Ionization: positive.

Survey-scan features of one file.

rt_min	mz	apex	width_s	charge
0.85	471.044	3.3e3	2	-
0.85	494.028	2.4e4	4	1
0.85	342.046	5.1e3	4	-
0.85	408.002	4.4e3	3	-
0.85	541.103	4.1e3	3	-
0.85	386.074	3.9e3	2	-
0.85	370.062	3.3e3	6	-
0.86	294.182	1.5e4	2	1
0.86	415.002	1.3e4	3	-
0.86	256.997	1.1e4	3	-
0.86	110.976	1.0e4	4	-
0.86	478.051	1.0e4	3	1
0.86	174.992	9.4e3	11	-
0.86	260.030	8.4e3	3	-
0.86	200.040	6.8e3	3	-
0.86	254.954	6.0e3	4	-
0.86	358.958	4.6e3	5	-
0.86	436.023	4.4e3	4	-
0.86	649.998	4.3e3	3	1
0.86	713.045	3.8e3	4	-
0.86	509.996	3.5e3	1	-
0.86	195.077	2.2e4	2	-
0.86	410.924	1.0e4	4	-
0.86	138.009	1.0e4	3	-
0.86	152.057	1.0e4	5	-
0.86	187.009	9.4e3	4	-
0.86	293.019	7.2e3	3	-
0.86	290.978	6.7e3	3	-
0.86	254.957	6.6e3	4	-
0.86	312.954	6.5e3	4	-
0.86	372.981	5.5e3	3	-
0.86	650.007	4.8e3	4	1
0.86	247.138	4.6e3	6	-
0.86	303.147	4.3e3	1	-
0.86	446.952	4.3e3	3	-
0.86	101.023	3.8e3	2	-
0.86	202.990	3.6e3	3	-
0.86	201.034	3.4e3	4	-
0.87	230.187	2.1e4	3	-
0.87	225.124	1.4e4	3	-
